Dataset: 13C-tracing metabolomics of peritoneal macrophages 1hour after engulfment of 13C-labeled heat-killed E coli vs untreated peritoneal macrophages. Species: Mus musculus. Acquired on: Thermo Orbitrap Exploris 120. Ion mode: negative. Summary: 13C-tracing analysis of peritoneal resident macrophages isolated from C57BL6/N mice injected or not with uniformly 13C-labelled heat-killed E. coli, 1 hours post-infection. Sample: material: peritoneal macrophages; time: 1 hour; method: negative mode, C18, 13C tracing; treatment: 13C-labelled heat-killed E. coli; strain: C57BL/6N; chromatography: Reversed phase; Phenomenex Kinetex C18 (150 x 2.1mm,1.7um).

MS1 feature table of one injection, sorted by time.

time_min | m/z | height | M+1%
0.69 | 572.861 | 1.6e5 | -
0.69 | 318.979 | 1.5e5 | -
0.69 | 882.766 | 1.4e5 | -
0.69 | 238.994 | 1.4e5 | -
0.69 | 612.853 | 1.3e5 | -
0.69 | 400.925 | 1.3e5 | -
0.69 | 66.010 | 1.1e5 | -
0.69 | 354.961 | 7.0e5 | -
0.69 | 498.902 | 5.8e5 | -
0.69 | 248.939 | 3.6e5 | -
0.69 | 670.839 | 3.3e5 | -
0.69 | 534.941 | 2.5e5 | -
0.69 | 370.935 | 2.1e5 | -
0.69 | 539.875 | 2.0e5 | -
0.69 | 342.940 | 1.5e5 | -
0.69 | 800.763 | 1.5e5 | -
0.69 | 580.877 | 1.4e5 | -
0.69 | 832.770 | 1.4e5 | -
0.69 | 560.880 | 1.2e5 | -
0.69 | 816.795 | 1.2e5 | -
0.69 | 467.957 | 1.1e5 | -
0.69 | 284.956 | 9.5e4 | -
0.70 | 384.951 | 1.0e6 | -
0.70 | 272.958 | 7.8e5 | -
0.70 | 450.923 | 6.5e5 | -
0.70 | 466.897 | 2.6e5 | -
0.70 | 750.766 | 2.6e5 | -
0.70 | 710.831 | 2.5e5 | -
0.70 | 330.943 | 2.4e5 | -
0.70 | 702.787 | 2.3e5 | -
0.70 | 784.847 | 2.0e5 | -
0.70 | 506.889 | 1.9e5 | -
0.70 | 115.076 | 1.9e5 | -
0.70 | 444.894 | 1.8e5 | -
0.70 | 652.789 | 1.7e5 | -
0.70 | 427.965 | 1.4e5 | -
0.70 | 856.730 | 1.4e5 | -
0.70 | 360.932 | 1.4e5 | -
0.70 | 816.738 | 1.3e5 | -
0.70 | 856.673 | 1.2e5 | -
0.70 | 678.825 | 1.2e5 | -
0.70 | 158.939 | 1.2e5 | -
0.70 | 206.975 | 1.1e5 | -
0.70 | 458.910 | 8.9e5 | -
0.70 | 604.809 | 3.9e5 | -
0.70 | 580.848 | 3.9e5 | -
0.70 | 378.922 | 3.4e5 | -
0.70 | 628.828 | 3.1e5 | -
0.70 | 141.021 | 2.9e5 | -
0.70 | 596.879 | 2.8e5 | -
0.70 | 792.776 | 2.3e5 | -
0.70 | 726.805 | 2.1e5 | -
0.70 | 173.104 | 1.8e5 | -
0.70 | 774.727 | 1.5e5 | -
0.70 | 554.811 | 1.4e5 | -
0.70 | 429.889 | 9.3e4 | -
0.70 | 135.042 | 9.2e4 | -
0.71 | 408.912 | 7.4e5 | -
0.71 | 588.835 | 4.5e5 | -
0.71 | 522.864 | 4.4e5 | -
0.71 | 440.860 | 3.0e5 | -
0.71 | 506.832 | 2.7e5 | -
0.71 | 686.812 | 2.6e5 | -
0.71 | 256.927 | 2.3e5 | -
0.71 | 546.825 | 2.3e5 | -
0.71 | 296.919 | 2.0e5 | -
0.71 | 694.799 | 1.9e5 | -
0.71 | 354.904 | 1.9e5 | -
0.71 | 596.822 | 1.7e5 | -
0.71 | 435.952 | 1.7e5 | -
0.71 | 448.847 | 1.4e5 | -
0.71 | 176.976 | 1.4e5 | -
0.71 | 636.814 | 1.2e5 | -
0.71 | 240.947 | 1.2e5 | -
0.71 | 500.861 | 1.1e5 | -
0.71 | 362.891 | 1.0e5 | -
0.71 | 370.918 | 1.0e5 | -
0.71 | 244.963 | 9.8e5 | -
0.71 | 100.986 | 9.8e5 | -
0.71 | 326.909 | 8.6e5 | -
0.71 | 400.868 | 6.1e5 | -
0.71 | 392.881 | 5.8e5 | -
0.71 | 334.896 | 5.8e5 | -
0.71 | 188.939 | 5.6e5 | -
0.71 | 268.924 | 5.6e5 | -
0.71 | 164.978 | 5.5e5 | -
0.71 | 432.873 | 4.8e5 | -
0.71 | 498.845 | 3.8e5 | -
0.71 | 310.878 | 3.5e5 | -
0.71 | 538.838 | 3.5e5 | -
0.71 | 350.870 | 3.4e5 | -
0.71 | 294.904 | 3.3e5 | -
0.71 | 456.834 | 2.8e5 | -
0.71 | 644.802 | 2.5e5 | -
0.71 | 144.975 | 2.4e5 | -
0.71 | 288.932 | 2.2e5 | -
0.71 | 206.950 | 2.2e5 | -
0.71 | 206.929 | 2.2e5 | -
0.71 | 408.855 | 2.1e5 | -
0.71 | 840.699 | 2.0e5 | -
0.71 | 476.899 | 2.0e5 | -
0.71 | 424.886 | 1.6e5 | -
0.71 | 312.914 | 1.6e5 | -
0.71 | 562.799 | 1.6e5 | -
0.71 | 668.763 | 1.5e5 | -
0.71 | 260.937 | 1.5e5 | -
0.71 | 644.744 | 1.4e5 | -
0.71 | 284.898 | 1.4e5 | -
0.71 | 402.884 | 1.3e5 | -
0.71 | 514.819 | 1.3e5 | -
0.71 | 222.943 | 1.2e5 | -
0.71 | 758.753 | 1.2e5 | -
0.71 | 832.712 | 1.1e5 | -
0.71 | 946.664 | 1.1e5 | -
0.71 | 750.708 | 1.0e5 | -
0.71 | 566.832 | 9.7e4 | -
0.71 | 160.949 | 9.4e4 | -
0.71 | 872.703 | 9.0e4 | -
0.72 | 182.989 | 1.0e6 | -
0.72 | 244.906 | 6.2e5 | -
0.72 | 190.955 | 6.0e5 | -
0.72 | 474.884 | 5.6e5 | -
0.72 | 178.934 | 4.6e5 | -
0.72 | 338.930 | 4.3e5 | -
0.72 | 122.968 | 3.2e5 | -
0.72 | 522.806 | 2.0e5 | -
0.72 | 272.901 | 1.5e5 | -
0.72 | 312.893 | 9.6e4 | -
0.72 | 514.876 | 4.2e5 | -
0.72 | 628.771 | 3.3e5 | -
0.72 | 620.841 | 2.8e5 | -
0.72 | 710.774 | 2.6e5 | -
0.72 | 734.735 | 2.0e5 | -
0.72 | 436.907 | 2.0e5 | -
0.72 | 394.896 | 1.7e5 | -
0.72 | 550.858 | 1.4e5 | -
0.72 | 542.871 | 1.4e5 | -
0.72 | 367.882 | 1.1e5 | -
0.72 | 460.868 | 1.1e5 | -
0.72 | 260.880 | 1.0e5 | -
0.73 | 416.899 | 7.4e5 | 8
0.73 | 482.871 | 5.6e5 | -
0.73 | 416.842 | 3.2e5 | -
0.73 | 384.893 | 1.5e5 | -
0.73 | 264.953 | 1.3e5 | -
0.73 | 660.776 | 1.2e5 | -
0.73 | 311.938 | 1.1e5 | -
0.73 | 304.946 | 9.6e4 | -
0.73 | 612.796 | 3.4e5 | -
0.73 | 718.761 | 2.1e5 | -
0.73 | 116.960 | 1.8e5 | -
0.73 | 620.783 | 1.7e5 | -
0.73 | 530.850 | 1.5e5 | -
0.73 | 271.946 | 1.4e5 | -
0.73 | 484.887 | 1.3e5 | -
0.73 | 808.751 | 1.2e5 | -
0.73 | 742.780 | 9.6e4 | -
0.73 | 192.950 | 9.4e4 | -
0.74 | 84.991 | 9.4e5 | -
0.74 | 368.919 | 9.0e5 | 8
0.74 | 114.980 | 3.7e5 | -
0.74 | 194.906 | 2.8e5 | -
0.74 | 180.952 | 2.3e5 | -
0.74 | 490.858 | 1.5e5 | -
0.74 | 766.740 | 1.4e5 | -
0.74 | 204.913 | 5.7e5 | -
0.74 | 198.963 | 2.3e5 | -
0.74 | 342.883 | 2.0e5 | -
0.74 | 302.890 | 1.9e5 | -
0.74 | 236.919 | 1.6e5 | -
0.74 | 317.977 | 1.3e5 | -
0.74 | 262.929 | 1.3e5 | -
0.74 | 180.926 | 1.0e5 | -
0.74 | 138.941 | 1.0e5 | -
0.74 | 298.932 | 9.8e4 | -
0.74 | 432.816 | 9.0e4 | -
0.74 | 220.887 | 1.9e5 | -
0.74 | 222.937 | 1.5e5 | -
0.74 | 184.968 | 1.3e5 | -
0.74 | 166.957 | 1.0e5 | -
0.75 | 72.970 | 1.0e5 | -
0.75 | 290.945 | 1.5e5 | -
0.76 | 162.960 | 2.7e5 | -
0.77 | 134.895 | 3.6e5 | -
0.77 | 195.906 | 1.9e5 | 12
0.77 | 346.056 | 1.4e5 | -
0.77 | 78.919 | 5.7e5 | -
0.79 | 89.024 | 1.9e5 | -
0.79 | 180.067 | 1.1e5 | -
0.80 | 130.087 | 4.8e5 | 6
0.80 | 78.959 | 1.9e5 | -
0.80 | 201.026 | 7.1e5 | -
0.80 | 136.892 | 1.1e5 | -
0.81 | 83.025 | 2.7e5 | -
0.82 | 114.934 | 1.1e5 | -
0.83 | 83.025 | 3.0e5 | -
0.83 | 173.046 | 1.6e5 | -
0.83 | 202.026 | 1.4e5 | 18
0.83 | 235.974 | 9.0e5 | -
0.83 | 159.015 | 2.6e5 | 15
0.83 | 134.895 | 2.6e5 | -
0.83 | 96.970 | 9.2e5 | -
0.84 | 217.003 | 7.1e5 | -
0.84 | 187.010 | 2.2e5 | 13
0.84 | 173.046 | 1.8e5 | -
0.84 | 80.917 | 5.8e5 | -
0.84 | 101.024 | 1.7e5 | -
0.85 | 83.025 | 2.9e5 | -
0.85 | 203.023 | 1.7e5 | 9
0.85 | 192.965 | 1.0e5 | -
0.87 | 235.974 | 9.9e5 | -
0.87 | 134.895 | 2.5e5 | -
0.88 | 83.025 | 3.3e5 | -
0.90 | 78.919 | 5.8e5 | -
0.90 | 103.040 | 2.8e5 | -
0.90 | 127.001 | 2.2e5 | -
0.91 | 83.025 | 3.2e5 | -
0.91 | 193.963 | 2.0e5 | -
0.91 | 100.986 | 1.4e5 | -
0.92 | 103.040 | 3.0e5 | -
0.92 | 173.046 | 1.8e5 | -
0.92 | 171.103 | 1.1e5 | -
0.93 | 96.970 | 7.3e5 | -
0.94 | 194.906 | 5.0e5 | -
0.94 | 267.074 | 9.3e4 | 14
0.95 | 78.959 | 1.3e5 | -
0.96 | 78.919 | 5.8e5 | -
0.96 | 134.895 | 2.3e5 | -
0.96 | 89.024 | 1.9e5 | -
0.97 | 68.014 | 1.3e5 | -
0.97 | 193.963 | 2.1e5 | -
0.97 | 251.104 | 9.8e4 | -
0.98 | 120.032 | 2.4e5 | -
0.98 | 80.917 | 5.8e5 | -
1.00 | 245.103 | 9.9e4 | -
1.00 | 194.906 | 5.0e5 | -
1.01 | 165.019 | 1.5e5 | -
1.01 | 78.919 | 5.7e5 | -
1.01 | 121.030 | 9.4e4 | -
1.02 | 80.917 | 6.1e5 | -
1.02 | 114.934 | 1.3e5 | -
1.02 | 78.959 | 9.8e4 | -
1.03 | 99.007 | 2.2e5 | -
1.03 | 90.971 | 1.9e5 | -
1.03 | 256.996 | 1.0e5 | -
1.03 | 292.167 | 3.0e5 | 16
1.03 | 117.929 | 2.8e5 | -
1.04 | 201.026 | 9.5e5 | -
1.04 | 202.987 | 9.2e5 | 8
1.04 | 132.982 | 5.7e5 | -
1.04 | 177.968 | 3.8e5 | -
1.04 | 220.960 | 2.5e5 | -
1.04 | 132.944 | 1.1e5 | -
1.04 | 176.950 | 1.0e5 | -
1.04 | 90.934 | 9.7e4 | -
1.04 | 266.933 | 9.5e4 | -
1.04 | 374.992 | 9.4e4 | -
1.04 | 193.963 | 5.8e5 | 5
1.04 | 192.965 | 5.0e5 | 4
1.04 | 221.958 | 3.3e5 | -
1.04 | 238.969 | 2.4e5 | -
1.04 | 160.977 | 2.3e5 | -
1.04 | 85.029 | 1.7e5 | -
1.04 | 151.953 | 1.7e5 | -
1.04 | 392.965 | 1.2e5 | -
1.04 | 231.979 | 1.2e5 | 26
1.04 | 369.925 | 1.1e5 | -
1.04 | 393.963 | 1.1e5 | -
1.04 | 220.996 | 1.0e5 | -
1.04 | 222.956 | 1.0e5 | -
1.04 | 370.923 | 9.8e4 | -
1.05 | 78.919 | 6.6e5 | -
1.05 | 177.968 | 3.7e5 | -
1.05 | 103.040 | 3.0e5 | -
1.05 | 89.024 | 1.9e5 | -
1.05 | 159.066 | 1.8e5 | -
1.06 | 143.916 | 1.5e5 | -
1.07 | 80.917 | 6.0e5 | -
1.08 | 96.970 | 5.4e5 | -
1.09 | 89.024 | 1.9e5 | -
1.09 | 127.040 | 1.8e5 | -
1.09 | 80.917 | 6.1e5 | -
1.10 | 236.971 | 9.6e5 | -
1.10 | 103.040 | 6.2e5 | -
1.10 | 78.919 | 5.8e5 | -
1.10 | 101.024 | 1.7e5 | -
1.11 | 177.968 | 3.3e5 | -
1.11 | 89.024 | 2.2e5 | -
1.11 | 87.045 | 2.0e5 | -
1.12 | 68.014 | 1.9e5 | -
1.13 | 177.968 | 3.6e5 | -
1.13 | 97.041 | 1.0e5 | -
1.13 | 78.919 | 5.8e5 | -
1.13 | 96.960 | 1.2e5 | -
1.13 | 115.051 | 9.5e4 | -
1.14 | 134.895 | 2.3e5 | -
1.14 | 80.917 | 6.1e5 | -
1.15 | 99.006 | 1.8e5 | -
1.15 | 173.046 | 1.3e5 | -
1.15 | 173.082 | 3.4e5 | 7
1.15 | 134.895 | 2.0e5 | -
1.16 | 83.025 | 5.7e5 | -
1.16 | 173.046 | 1.4e5 | -
1.16 | 164.072 | 2.1e5 | 11
1.17 | 89.024 | 2.1e5 | -
1.17 | 96.960 | 1.1e5 | -
1.17 | 194.906 | 3.0e5 | -
1.17 | 174.992 | 1.6e5 | -
1.18 | 80.917 | 6.0e5 | -
1.18 | 96.970 | 5.3e5 | -
1.18 | 120.032 | 2.3e5 | -
1.20 | 78.919 | 6.1e5 | -
1.20 | 80.917 | 5.9e5 | -
1.20 | 177.968 | 3.4e5 | -
1.20 | 134.895 | 1.9e5 | -
1.20 | 98.025 | 1.8e5 | -
1.20 | 145.051 | 1.0e5 | -
1.20 | 103.040 | 3.8e5 | -
1.21 | 173.046 | 1.4e5 | -
1.22 | 78.919 | 5.7e5 | -
1.22 | 134.895 | 2.1e5 | -
1.22 | 193.963 | 1.5e5 | -
1.23 | 86.025 | 1.1e5 | -
1.23 | 89.024 | 2.3e5 | -
1.23 | 115.051 | 9.3e4 | -
1.24 | 96.970 | 5.0e5 | -
1.24 | 121.030 | 1.7e5 | -
1.24 | 177.968 | 3.1e5 | -
1.24 | 75.009 | 2.4e5 | -
1.25 | 80.917 | 6.1e5 | -
1.25 | 117.929 | 2.2e5 | -
1.25 | 145.051 | 1.1e5 | -
1.26 | 120.032 | 2.4e5 | -
1.26 | 97.041 | 1.1e5 | -
1.26 | 236.971 | 8.2e5 | -
1.27 | 78.919 | 5.7e5 | -
1.27 | 134.895 | 2.2e5 | -
1.27 | 120.032 | 2.3e5 | -
1.29 | 80.917 | 6.0e5 | -
1.29 | 101.024 | 2.1e5 | -
1.29 | 103.040 | 3.8e5 | -
1.29 | 89.024 | 2.1e5 | 6
1.30 | 236.971 | 7.6e5 | -
1.30 | 145.051 | 1.1e5 | -
1.30 | 121.030 | 9.3e4 | -
1.30 | 194.906 | 2.2e5 | -
1.31 | 80.917 | 6.2e5 | -
1.31 | 177.968 | 3.3e5 | 8
1.31 | 120.032 | 2.4e5 | -
1.31 | 117.929 | 2.1e5 | -
1.32 | 78.919 | 5.9e5 | -
1.34 | 96.970 | 4.2e5 | -
1.34 | 78.919 | 5.7e5 | -
1.34 | 117.929 | 2.2e5 | -
1.34 | 173.046 | 1.3e5 | -
1.35 | 101.061 | 1.0e5 | -
1.36 | 80.917 | 6.0e5 | -
1.36 | 96.970 | 4.1e5 | -
1.37 | 177.968 | 3.4e5 | -
1.37 | 134.895 | 2.5e5 | -
1.38 | 194.906 | 2.8e5 | -
1.39 | 80.917 | 6.0e5 | -
1.39 | 68.014 | 1.4e5 | -
1.39 | 187.098 | 1.0e5 | -
1.41 | 78.919 | 6.1e5 | -
1.41 | 114.934 | 9.3e4 | -
1.41 | 80.917 | 6.1e5 | -
1.41 | 187.098 | 4.8e5 | 9
1.41 | 96.970 | 3.8e5 | -
1.43 | 115.040 | 1.2e5 | -
1.43 | 103.040 | 3.8e5 | -
1.43 | 89.024 | 2.1e5 | -
1.43 | 134.895 | 2.1e5 | -
1.43 | 173.046 | 1.4e5 | -
1.44 | 96.970 | 3.6e5 | -
1.44 | 134.895 | 2.2e5 | -
1.44 | 121.030 | 9.1e4 | -
1.45 | 177.968 | 3.3e5 | -
1.45 | 120.032 | 2.2e5 | -
1.45 | 96.960 | 1.1e5 | -
1.45 | 126.905 | 1.9e5 | -
1.45 | 271.940 | 9.4e4 | -
1.46 | 80.917 | 6.1e5 | -
1.46 | 78.919 | 5.7e5 | -
1.46 | 194.906 | 3.0e5 | -
1.46 | 89.024 | 2.1e5 | -
1.46 | 97.041 | 9.0e4 | -
1.48 | 173.046 | 1.4e5 | -
1.50 | 121.030 | 9.2e4 | -
1.51 | 134.895 | 2.7e5 | -
1.51 | 94.981 | 1.0e5 | -
1.51 | 177.968 | 3.0e5 | 6
1.52 | 96.970 | 2.5e5 | -
1.52 | 93.021 | 1.3e5 | -
1.53 | 103.040 | 3.5e5 | -
1.54 | 89.024 | 2.0e5 | -
1.55 | 177.968 | 2.9e5 | -
1.55 | 194.906 | 2.6e5 | -
1.55 | 68.014 | 1.5e5 | -
1.55 | 177.968 | 3.0e5 | -
